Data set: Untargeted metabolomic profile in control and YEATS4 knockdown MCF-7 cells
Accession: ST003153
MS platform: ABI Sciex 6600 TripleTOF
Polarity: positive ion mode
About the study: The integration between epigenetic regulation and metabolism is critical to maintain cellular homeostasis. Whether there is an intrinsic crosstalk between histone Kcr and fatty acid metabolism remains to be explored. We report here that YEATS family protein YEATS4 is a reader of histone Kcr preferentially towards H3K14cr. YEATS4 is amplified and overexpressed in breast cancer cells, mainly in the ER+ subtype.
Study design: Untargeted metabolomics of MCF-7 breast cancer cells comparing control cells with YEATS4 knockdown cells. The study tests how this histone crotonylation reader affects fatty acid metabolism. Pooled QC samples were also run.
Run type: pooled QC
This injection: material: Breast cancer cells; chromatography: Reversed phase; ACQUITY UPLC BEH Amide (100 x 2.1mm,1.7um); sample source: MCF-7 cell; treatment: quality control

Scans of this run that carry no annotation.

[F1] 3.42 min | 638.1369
46.9240; 50,
73.0541; 50,
221.1593; 50,
234.1737; 50,
237.9935; 100,
299.8537; 50,
347.0177; 50,
370.0490; 50,
374.0419; 100,
383.8082; 50,
414.3511; 43,
415.9576; 43,
419.0013; 43,
419.2459; 43,
424.7803; 43,
426.3372; 43,
429.5031; 43,
431.9181; 43,
432.2686; 43,
459.7943; 43,
462.9639; 43,
463.6718; 43,
465.0679; 50,
469.4211; 50,
506.1049; 100,
552.9306; 50,
604.2435; 50,
638.1290; 50

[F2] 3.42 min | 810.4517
50.0552; 20,
136.0458; 20,
217.1895; 20,
218.0188; 20,
374.0419; 20,
506.0827; 17,
507.3988; 20,
515.6629; 17,
520.1245; 17,
520.9068; 17,
521.4779; 17,
531.1794; 17,
534.3356; 17,
536.7260; 17,
540.2285; 17,
595.4767; 20,
596.8527; 17,
597.1068; 17,
597.9519; 17,
601.3521; 17,
605.6331; 17,
605.9167; 17,
625.5425; 60,
647.9114; 20,
663.3270; 20,
692.8102; 20,
751.4910; 20,
810.4630; 100

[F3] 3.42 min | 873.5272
44.9213; 11,
63.9796; 9,
189.2270; 11,
258.0913; 11,
278.9754; 11,
309.7338; 11,
358.1722; 11,
397.9278; 11,
500.3513; 11,
504.8536; 11,
515.7938; 11,
534.6151; 11,
547.4847; 100,
588.1876; 9,
590.4085; 9,
591.7650; 9,
593.7187; 9,
594.5374; 9,
597.8351; 9,
597.9622; 9,
599.5303; 9,
605.4601; 9,
625.5355; 11,
718.9348; 11,
758.1204; 11,
804.9830; 11,
810.4470; 22,
810.5710; 11

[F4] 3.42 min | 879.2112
50.9150; 25,
130.0900; 25,
177.1164; 25,
186.2366; 25,
215.9259; 25,
304.9075; 25,
343.2815; 25,
372.7466; 25,
448.7000; 25,
458.3610; 25,
479.0523; 25,
500.4771; 25,
528.5558; 21,
530.9786; 21,
547.4946; 75,
553.2479; 25,
575.0407; 50,
577.9865; 25,
593.0956; 25,
611.1100; 100,
611.6243; 25,
619.2596; 25,
633.4691; 25,
723.6641; 25,
797.7860; 25,
818.9952; 25,
843.2269; 50,
860.8417; 25

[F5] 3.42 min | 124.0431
42.0352; 16,
52.0200; 3,
53.0406; 12,
78.0360; 100,
79.0424; 7,
80.0527; 94,
83.0028; 1,
106.0298; 5,
122.0250; 1,
124.0422; 36

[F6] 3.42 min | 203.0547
42.0361; 10,
50.0195; 10,
52.0210; 10,
53.0386; 51,
57.9881; 10,
58.9984; 51,
67.0358; 10,
68.0487; 10,
70.0679; 10,
73.0098; 10,
78.0385; 97,
79.0449; 21,
80.0514; 100,
82.0975; 10,
83.0003; 21,
86.8753; 10,
86.9933; 31,
88.0240; 10,
96.0468; 10,
100.0235; 86,
101.0098; 21,
101.9513; 10,
102.9741; 21,
111.0042; 31,
111.9806; 10,
113.0210; 10,
116.0183; 60,
124.0437; 51

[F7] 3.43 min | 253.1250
58.9930; 100,
63.9178; 100,
70.0621; 100,
81.0795; 100,
95.0892; 100,
97.0466; 100,
98.9707; 100,
100.0221; 100,
102.0677; 100,
109.1082; 100,
113.0121; 100,
118.0908; 100,
123.0861; 100,
124.0891; 100,
136.8849; 100,
139.0441; 100,
140.0401; 100,
151.9169; 100,
170.8806; 86,
171.0975; 86,
171.8667; 100,
173.9142; 86,
176.1211; 86,
176.9651; 86,
179.1085; 86,
180.9923; 86,
182.2006; 86,
227.1603; 100

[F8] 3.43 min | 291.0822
159.0327; 100

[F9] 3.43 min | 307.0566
50.9200; 2,
73.0446; 2,
84.9928; 2,
98.9749; 4,
145.8570; 2,
159.0327; 100,
164.9928; 2,
175.0057; 19,
180.1105; 2,
189.0069; 2,
204.8662; 2,
225.0134; 15,
227.8853; 2,
230.9741; 2,
231.2027; 2,
231.8399; 2,
232.1353; 2,
232.2617; 2,
235.0134; 2,
236.8093; 2,
237.7315; 2,
238.7359; 2,
239.8990; 2,
240.8403; 2,
243.0175; 2,
244.8129; 2,
255.9781; 2,
296.1809; 4

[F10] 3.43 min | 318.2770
42.0570; 20,
51.0796; 17,
51.9937; 17,
55.0188; 40,
59.0610; 60,
73.9627; 20,
88.0741; 40,
98.9749; 40,
106.0891; 40,
134.9663; 20,
147.0867; 20,
148.0872; 40,
164.7925; 20,
175.0112; 20,
189.0687; 20,
198.9514; 17,
199.8563; 17,
204.0162; 17,
208.9090; 17,
210.0888; 17,
211.0412; 17,
212.7842; 17,
213.8372; 17,
254.0302; 20,
256.9774; 60,
257.9810; 20,
300.2654; 60,
318.2784; 100

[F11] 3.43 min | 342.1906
56.9578; 7,
70.0656; 74,
73.0794; 28,
74.0981; 57,
86.0990; 21,
89.0528; 7,
94.9098; 7,
95.0865; 14,
98.9777; 28,
102.0918; 7,
112.1070; 7,
116.0744; 7,
137.0477; 58,
154.9406; 7,
172.9425; 7,
178.9994; 7,
180.8846; 7,
183.1580; 21,
197.9614; 7,
198.9870; 7,
211.1392; 7,
214.9649; 14,
215.9654; 7,
229.1643; 21,
230.0480; 7,
240.9951; 100,
256.9729; 14,
259.9463; 14

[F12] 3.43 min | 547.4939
74.0981; 50,
89.1111; 50,
98.9805; 100,
149.0773; 50,
189.1247; 50,
240.9973; 50,
248.0714; 50,
322.2294; 43,
327.9917; 43,
329.6788; 43,
333.9745; 43,
335.7001; 43,
337.1513; 43,
339.2758; 43,
341.8824; 43,
350.9378; 43,
354.7339; 43,
377.3438; 43,
410.7036; 50,
411.4160; 50,
460.4881; 50,
475.7304; 50,
487.1582; 50,
489.4408; 100,
502.0949; 50,
503.3522; 50,
506.7949; 50,
544.0020; 50

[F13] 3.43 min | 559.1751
159.0345; 31,
291.0828; 100

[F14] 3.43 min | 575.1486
159.0345; 19,
175.0057; 5,
290.1987; 1,
291.0851; 67,
307.0588; 100,
311.0415; 1,
470.9301; 3

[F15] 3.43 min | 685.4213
142.1703; 19,
159.9574; 10,
184.0778; 10,
204.8461; 10,
207.0464; 10,
221.0947; 10,
259.3235; 10,
276.7712; 10,
281.0546; 10,
282.0686; 10,
284.1993; 10,
285.1335; 10,
291.0804; 10,
295.1176; 10,
307.0490; 100,
341.0047; 10,
342.0487; 10,
343.9696; 10,
355.0807; 10,
356.0877; 29,
377.0709; 10,
429.1076; 29,
430.1009; 60,
470.9636; 10,
475.0164; 10,
475.3351; 10,
478.3456; 10,
575.5301; 19

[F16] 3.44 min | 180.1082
40.9974; 3,
45.0345; 14,
56.9663; 34,
57.0735; 4,
63.0087; 4,
72.9809; 3,
74.0050; 3,
76.0256; 4,
80.0514; 7,
92.0550; 4,
93.0596; 29,
94.0683; 7,
98.0167; 4,
106.0689; 4,
108.0859; 100,
118.0679; 3,
118.9169; 3,
120.0860; 7,
120.9346; 3,
121.0814; 4,
130.9974; 4,
134.1007; 11,
135.1100; 11,
136.0788; 4,
162.0939; 4,
164.0788; 4,
165.0885; 7,
180.1067; 39

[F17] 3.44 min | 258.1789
41.0343; 3,
46.0340; 2,
56.9663; 3,
57.0682; 3,
60.0828; 5,
85.0291; 32,
86.1199; 3,
93.0542; 3,
97.0023; 3,
98.9777; 100,
99.9800; 8,
108.0830; 3,
112.9239; 3,
116.1122; 3,
120.0460; 3,
131.0022; 3,
142.0614; 3,
154.9423; 5,
156.9078; 3,
157.8987; 3,
165.0795; 3,
172.9518; 3,
180.1218; 3,
197.0154; 3,
197.9397; 3,
198.9157; 3,
210.0501; 3,
230.1077; 3

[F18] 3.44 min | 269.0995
110.0379; 1,
137.0510; 100

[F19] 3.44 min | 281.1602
57.0724; 1,
72.0833; 4,
98.9777; 1,
110.0394; 1,
119.0441; 1,
136.0673; 2,
137.0510; 100,
150.0295; 1,
151.0365; 1,
165.0578; 1,
198.9831; 1,
223.1348; 1

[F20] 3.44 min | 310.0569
40.9615; 100,
41.9095; 25,
43.0029; 25,
57.0703; 50,
59.0643; 25,
72.0833; 50,
98.9777; 25,
101.0663; 75,
127.0846; 50,
134.0600; 50,
136.0689; 25,
150.0914; 25,
152.0832; 25,
164.0590; 25,
166.1212; 25,
171.9312; 25,
178.0830; 25,
180.0671; 75,
180.9659; 25,
184.0015; 25,
194.0892; 25,
198.0959; 50,
198.9811; 25,
208.1500; 50,
209.1264; 25,
214.9772; 25,
218.0979; 25,
236.1372; 50

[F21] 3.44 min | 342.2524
56.0535; 10,
70.0668; 89,
73.0782; 51,
74.1006; 69,
86.1016; 20,
98.9777; 40,
106.9478; 10,
107.0932; 10,
113.1137; 10,
116.0774; 10,
127.1084; 10,
137.0494; 51,
152.9197; 10,
154.9336; 20,
167.0499; 10,
168.9845; 10,
183.1618; 30,
197.9555; 20,
198.9811; 20,
201.1339; 10,
210.0705; 10,
211.1555; 10,
214.9608; 20,
229.1643; 30,
233.0655; 10,
240.9973; 100,
242.9999; 20,
259.9689; 20

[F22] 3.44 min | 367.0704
53.0672; 4,
59.0621; 7,
70.0668; 7,
72.9641; 4,
74.0764; 4,
81.0769; 4,
86.0951; 4,
98.9749; 11,
99.0980; 11,
117.0606; 4,
127.0767; 4,
137.0510; 37,
163.9672; 4,
173.2125; 4,
174.9982; 18,
176.1472; 7,
190.0923; 4,
193.0197; 4,
205.9902; 4,
210.8452; 4,
212.9360; 4,
223.0340; 4,
230.8032; 4,
232.9347; 4,
235.0242; 100,
244.1844; 7,
253.0343; 7,
260.9056; 7

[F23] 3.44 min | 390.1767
49.9648; 12,
98.9805; 12,
104.0723; 23,
112.9777; 12,
122.0825; 100,
127.0989; 12,
129.1126; 12,
133.0514; 12,
137.0494; 89,
152.9301; 12,
159.2082; 12,
174.9945; 12,
184.0739; 12,
206.1818; 12,
207.0404; 12,
214.9608; 12,
224.0805; 12,
235.0199; 35,
266.0336; 12,
271.1375; 12,
271.8994; 12,
288.8930; 12,
324.3951; 12,
332.1791; 12,
347.7594; 12,
355.3694; 12,
356.0029; 12,
390.1811; 23

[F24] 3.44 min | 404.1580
85.0291; 1,
93.9947; 1,
98.9875; 1,
109.0304; 1,
119.0411; 1,
136.0673; 60,
137.0477; 100,
159.0238; 1,
184.0778; 1,
235.8069; 1,
241.2461; 1,
246.9107; 1,
247.8258; 1,
249.2793; 1,
251.3137; 1,
252.2235; 1,
254.9942; 1,
257.0540; 1,
258.7716; 1,
269.0956; 1,
275.7085; 1,
277.9673; 1,
298.8304; 1,
324.9521; 1,
346.1965; 1,
368.2672; 1,
383.7425; 1,
391.0699; 1

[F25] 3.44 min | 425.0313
102.1287; 20,
136.0706; 60,
137.0510; 100,
138.0400; 20,
157.0804; 40,
159.0309; 100,
192.9767; 20,
210.9759; 40,
228.0063; 20,
228.1463; 20,
235.0307; 80,
240.0993; 20,
240.9973; 20,
257.0090; 20,
271.8762; 17,
274.7455; 17,
275.8135; 17,
276.3272; 17,
277.1805; 17,
277.8033; 17,
279.3138; 20,
285.1739; 20,
291.0756; 40,
296.9021; 20,
302.0727; 20,
308.6913; 20,
365.1615; 20,
417.8117; 20

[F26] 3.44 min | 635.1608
77.9194; 17,
214.1600; 17,
235.0242; 100,
257.7733; 17,
265.3304; 17,
273.7262; 17,
275.2233; 17,
291.0756; 17,
292.8261; 17,
311.0439; 17,
367.0762; 66,
379.0602; 17,
425.2357; 17,
442.1337; 17,
443.0828; 50,
448.2927; 14,
449.2186; 14,
452.8748; 14,
470.9178; 17,
502.5769; 17,
505.2711; 17,
514.9202; 17,
524.9471; 17,
552.7527; 17,
572.9470; 17,
573.8354; 17,
574.9908; 17,
602.0422; 17

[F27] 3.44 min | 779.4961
184.0816; 20,
201.0203; 10,
255.2367; 10,
275.0135; 10,
334.9743; 10,
338.0474; 10,
364.8823; 10,
384.0757; 10,
384.3264; 10,
443.0798; 10,
461.0462; 10,
469.3607; 8,
512.7762; 10,
534.4174; 10,
557.3285; 10,
566.4663; 10,
594.5106; 10,
635.1404; 10,
639.0282; 10,
660.7458; 10,
685.8263; 10,
692.4597; 10,
701.5350; 10,
735.4742; 10,
738.7823; 10,
750.6599; 10,
759.7900; 10,
779.4943; 100

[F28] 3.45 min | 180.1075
42.0342; 2,
43.0194; 3,
44.0506; 2,
45.0335; 10,
55.0574; 2,
56.9652; 31,
57.0714; 5,
63.0467; 2,
65.0384; 2,
80.0514; 6,
84.0819; 2,
89.0607; 3,
92.0510; 2,
93.0583; 37,
94.0669; 3,
96.0661; 2,
97.9917; 3,
107.0758; 3,
108.0830; 100,
118.0724; 3,
120.0845; 6,
121.0923; 3,
134.1007; 15,
135.1084; 14,
137.1103; 6,
164.0771; 8,
165.0849; 14,
180.1067; 46

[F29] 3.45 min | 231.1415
46.0655; 6,
59.0621; 6,
69.0681; 10,
72.0475; 16,
75.0557; 6,
81.0441; 6,
86.0977; 100,
95.0892; 6,
96.9926; 6,
98.9736; 6,
100.0446; 10,
102.9698; 3,
105.0452; 3,
108.0889; 3,
109.0407; 3,
112.9225; 6,
114.0723; 3,
117.0713; 3,
130.8897; 10,
132.1064; 10,
143.1271; 6,
145.0434; 6,
148.9007; 6,
154.9371; 10,
158.1036; 6,
187.0662; 6,
209.9666; 6,
213.9955; 6

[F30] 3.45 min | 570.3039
143.9352; 17,
173.0997; 9,
175.9552; 9,
181.0529; 9,
181.7892; 9,
182.0413; 9,
182.8937; 9,
193.8445; 9,
196.9997; 9,
241.0628; 9,
243.7761; 9,
245.2045; 9,
247.7219; 9,
248.1733; 9,
249.2638; 9,
252.0316; 9,
258.8236; 9,
259.8194; 9,
264.0637; 9,
273.2196; 9,
275.1581; 9,
283.1200; 9,
339.3872; 17,
371.2399; 17,
385.2858; 100,
423.1228; 17,
439.2955; 17,
540.2064; 17

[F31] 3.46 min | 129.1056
41.0388; 3,
42.0352; 3,
44.0580; 3,
49.0649; 3,
55.0626; 3,
56.0525; 28,
57.0756; 3,
58.0641; 3,
59.9685; 3,
65.0441; 3,
66.0351; 3,
67.0600; 3,
67.9317; 3,
68.0534; 3,
69.0132; 3,
70.0691; 3,
70.9092; 3,
73.0951; 3,
81.0466; 6,
82.0530; 12,
83.0643; 9,
83.8745; 3,
84.0857; 100,
85.1043; 3,
86.0964; 3,
88.0833; 3,
92.9620; 3,
111.0990; 6

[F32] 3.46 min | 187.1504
46.0655; 33,
56.0504; 100,
72.0773; 33,
73.0686; 33,
81.0478; 100,
83.0618; 67,
84.0857; 33,
85.9986; 33,
88.0266; 67,
98.9763; 67,
103.1325; 33,
114.9009; 29,
116.0577; 29,
117.0409; 29,
119.0350; 29,
121.9024; 29,
124.0422; 29,
125.0617; 29,
126.8313; 29,
131.0875; 29,
132.0886; 29,
136.9359; 29,
137.9046; 29,
138.1110; 29,
140.0501; 29,
141.0565; 33,
142.1636; 29,
143.0296; 33

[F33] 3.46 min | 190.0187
45.0354; 50,
57.0714; 100,
72.0773; 50,
72.9605; 43,
73.0794; 43,
77.0732; 43,
80.8986; 43,
81.0415; 50,
82.9555; 43,
86.0508; 43,
98.0585; 50,
98.9805; 50,
106.9493; 50,
113.0061; 43,
118.0633; 50,
123.9905; 43,
128.8333; 43,
129.8803; 43,
130.0309; 43,
130.8881; 50,
131.9966; 50,
132.9931; 50,
133.8730; 43,
135.9591; 43,
141.0999; 43,
145.0434; 50,
172.0990; 50,
173.0793; 50

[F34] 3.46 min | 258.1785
46.0655; 3,
54.9844; 3,
60.0872; 3,
71.0525; 3,
85.0317; 83,
95.0892; 3,
97.0674; 3,
98.9778; 100,
99.9772; 6,
113.0151; 3,
115.0787; 3,
119.0917; 3,
120.0768; 3,
121.0613; 3,
144.1022; 3,
146.0658; 3,
148.9212; 3,
154.9353; 3,
157.0258; 6,
164.9531; 2,
168.1579; 2,
171.0423; 2,
172.9518; 3,
173.1126; 3,
175.9197; 3,
183.1123; 3,
210.1438; 3,
249.2527; 3

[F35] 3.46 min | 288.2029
54.9896; 6,
70.0480; 6,
72.0821; 19,
86.0964; 25,
98.9791; 13,
101.0282; 6,
124.0547; 13,
126.8423; 6,
136.0673; 100,
137.0708; 6,
142.9825; 6,
148.0701; 6,
152.0607; 6,
156.1043; 6,
178.0774; 6,
185.1624; 6,
188.0825; 5,
190.9090; 5,
194.0715; 5,
194.1851; 5,
195.0105; 5,
195.2362; 5,
203.9861; 6,
225.0746; 13,
242.1135; 6,
266.0978; 6,
270.0948; 6,
272.3051; 6

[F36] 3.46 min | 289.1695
47.0040; 50,
53.9627; 50,
56.0504; 100,
59.0610; 50,
72.0821; 100,
86.0990; 50,
87.0169; 50,
95.0838; 50,
98.9805; 50,
109.1405; 50,
116.0744; 50,
127.0640; 50,
137.1037; 100,
152.0607; 50,
153.0449; 50,
154.1247; 50,
175.0131; 50,
175.1154; 50,
181.1058; 50,
186.8952; 50,
206.8908; 43,
207.1941; 43,
217.1712; 50,
226.1321; 100,
228.9091; 50,
231.0617; 50,
270.9200; 50,
271.1213; 50

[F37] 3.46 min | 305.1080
46.0664; 50,
59.0621; 50,
129.0743; 50,
146.9214; 100,
177.8861; 50,
178.8960; 50,
189.8947; 50,
190.1524; 43,
190.8507; 43,
191.0507; 43,
194.1087; 50,
196.8636; 43,
198.1711; 43,
200.0630; 50,
200.2221; 43,
200.7872; 43,
201.0083; 43,
204.7757; 43,
204.9366; 50,
209.0065; 50,
210.0929; 43,
211.7727; 43,
212.1881; 43,
215.0576; 43,
242.9978; 50,
287.0852; 50,
288.0790; 50,
291.1667; 50

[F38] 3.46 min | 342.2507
70.0656; 82,
73.0758; 38,
74.0994; 51,
86.0977; 51,
98.9763; 51,
107.0365; 13,
112.0371; 13,
116.0774; 26,
117.0257; 13,
122.1368; 13,
132.0386; 13,
133.0612; 13,
137.0527; 51,
145.1755; 13,
167.0263; 13,
183.1542; 38,
196.9543; 13,
198.9791; 13,
199.9577; 13,
211.0453; 13,
214.9505; 13,
215.9633; 13,
229.1686; 26,
229.9479; 13,
240.9886; 100,
244.1207; 13,
259.9644; 26,
312.2696; 13

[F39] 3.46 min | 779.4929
70.0668; 25,
98.9791; 50,
184.0606; 25,
214.9649; 25,
219.0745; 25,
233.7913; 25,
238.8771; 25,
241.0039; 25,
259.9757; 25,
320.6547; 25,
328.6742; 25,
349.9880; 25,
410.1314; 25,
438.7537; 25,
456.9485; 25,
468.5573; 25,
506.3616; 25,
510.9861; 25,
576.4915; 25,
629.4863; 25,
632.3032; 25,
642.4398; 25,
690.4789; 25,
701.5090; 50,
705.6319; 25,
728.3871; 25,
735.4781; 25,
779.5023; 100

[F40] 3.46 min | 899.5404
102.0535; 40,
136.9885; 20,
194.2263; 20,
275.0042; 20,
311.9071; 20,
334.2649; 20,
345.3211; 20,
358.3694; 20,
415.3735; 20,
512.9194; 20,
542.3643; 20,
573.5124; 100,
584.2786; 20,
586.3118; 20,
594.3154; 20,
623.8292; 20,
647.7476; 20,
687.6899; 20,
692.4117; 20,
695.2510; 20,
701.4979; 20,
717.8508; 20,
779.3140; 20,
779.5023; 40,
779.7927; 20,
798.2872; 20,
837.6788; 20,
839.4328; 40

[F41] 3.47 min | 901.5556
247.0322; 20,
273.1894; 20,
281.1018; 20,
337.3321; 20,
339.2992; 40,
343.8446; 20,
384.3402; 20,
406.0319; 20,
433.4388; 20,
449.3378; 20,
488.9715; 20,
525.1887; 20,
575.5302; 100,
609.5310; 20,
611.1767; 17,
612.9813; 17,
614.7118; 17,
615.6634; 17,
617.3314; 17,
619.6241; 20,
685.3627; 20,
710.4447; 20,
732.1660; 20,
732.6870; 20,
789.5399; 20,
813.7560; 20,
839.8563; 40,
899.8913; 20

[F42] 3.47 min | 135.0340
43.0342; 43,
46.9549; 43,
47.9073; 50,
50.9602; 43,
52.0555; 43,
53.0171; 43,
55.0428; 43,
63.0568; 43,
64.0213; 43,
65.9050; 43,
66.0111; 43,
68.9572; 43,
69.9951; 100,
75.0607; 43,
80.0226; 50,
84.8945; 43,
92.0699; 43,
93.0475; 50,
93.9539; 43,
98.1323; 43,
99.8719; 43,
101.9088; 43,
103.9477; 43,
105.0481; 43,
107.0555; 43,
108.0232; 43,
109.0363; 43,
130.9734; 50

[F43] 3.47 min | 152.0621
43.0305; 7,
55.0303; 8,
80.0251; 3,
82.0416; 6,
83.0234; 1,
93.0095; 3,
107.0380; 7,
109.0554; 4,
110.0380; 49,
134.0536; 4,
135.0350; 100,
152.0591; 13

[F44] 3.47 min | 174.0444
41.0398; 7,
41.9778; 6,
46.0655; 7,
49.0079; 6,
55.0334; 13,
56.0494; 7,
58.0673; 13,
60.0513; 6,
70.0010; 7,
71.0632; 7,
79.0550; 7,
80.0276; 7,
82.0429; 7,
83.0311; 7,
85.0875; 7,
86.0965; 7,
106.0661; 7,
107.0410; 7,
110.0365; 93,
128.1087; 7,
130.0647; 27,
134.0471; 7,
135.0366; 100,
146.0625; 7,
152.0660; 20,
153.0398; 7,
156.0781; 7,
157.0823; 13

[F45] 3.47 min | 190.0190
42.0361; 43,
54.0330; 50,
60.0611; 43,
62.9753; 43,
63.9010; 43,
66.0431; 43,
67.0554; 43,
70.9105; 43,
72.0810; 50,
72.9474; 43,
105.0928; 50,
107.0526; 50,
109.0290; 50,
118.0695; 100,
120.8898; 43,
121.8824; 43,
123.0270; 43,
126.1264; 43,
128.1087; 43,
130.0502; 43,
130.8464; 43,
144.0466; 50,
145.0842; 50,
147.8941; 50,
155.0632; 50,
156.0553; 50,
172.0622; 50,
173.0721; 50

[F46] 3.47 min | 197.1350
46.0655; 10,
55.0334; 1,
82.0492; 1,
107.0366; 1,
109.0540; 2,
110.0380; 28,
114.9522; 1,
134.0504; 2,
135.0350; 47,
152.0625; 100,
180.1163; 1

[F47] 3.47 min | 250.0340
59.0525; 6,
62.9374; 6,
82.0658; 11,
98.9792; 30,
99.0953; 11,
110.0454; 11,
135.0350; 39,
142.0347; 6,
147.0050; 22,
152.0608; 100,
171.9885; 6,
172.9815; 5,
173.8310; 5,
174.1275; 5,
175.1620; 5,
178.0700; 11,
180.2276; 5,
182.2065; 5,
186.0030; 5,
186.7724; 5,
187.0337; 6,
189.8697; 5,
190.0072; 48,
191.1694; 5,
209.2181; 6,
210.8495; 6,
233.1773; 6,
250.0345; 6

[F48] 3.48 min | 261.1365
60.0469; 42,
79.0575; 14,
81.0720; 14,
83.0516; 14,
85.0331; 90,
86.0339; 70,
93.0719; 14,
97.1034; 14,
98.9792; 100,
99.9829; 28,
101.0071; 28,
102.0564; 28,
102.9699; 42,
103.1340; 14,
111.0294; 28,
112.0432; 14,
121.0738; 14,
123.0597; 14,
132.0225; 28,
135.0889; 14,
137.0446; 42,
140.1134; 14,
141.0482; 14,
142.1721; 28,
152.0660; 14,
155.0562; 28,
158.0225; 14,
202.1298; 28

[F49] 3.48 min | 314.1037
46.0665; 1,
69.0378; 1,
85.0253; 1,
97.0314; 7,
136.0674; 12,
137.0495; 100,
164.0646; 1,
178.0794; 1,
214.9548; 1

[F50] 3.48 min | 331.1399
83.0900; 7,
86.0104; 7,
98.9890; 14,
136.0658; 21,
137.0512; 100,
144.1006; 7,
152.0764; 7,
161.1096; 7,
163.0365; 7,
191.0509; 6,
192.0721; 7,
197.8904; 6,
199.1181; 6,
200.7734; 6,
203.9843; 6,
204.9147; 6,
205.0414; 6,
206.1255; 6,
208.0427; 6,
210.1868; 6,
210.8964; 7,
211.9959; 6,
214.9651; 7,
229.0220; 7,
268.0249; 7,
270.9318; 14,
272.9457; 7,
312.9407; 14

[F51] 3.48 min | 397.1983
70.0610; 3,
72.0464; 3,
84.0832; 11,
100.0813; 5,
102.8872; 3,
114.1039; 3,
129.1095; 32,
137.0495; 100,
180.9887; 3,
211.0700; 3,
256.9664; 8,
261.8874; 2,
262.9848; 2,
267.8432; 2,
270.9272; 2,
271.9274; 2,
273.7567; 2,
274.9741; 3,
277.2229; 2,
278.7319; 2,
280.9489; 2,
284.1924; 2,
285.3332; 2,
295.9877; 3,
296.9193; 3,
319.2547; 3,
336.3161; 3,
338.0348; 3
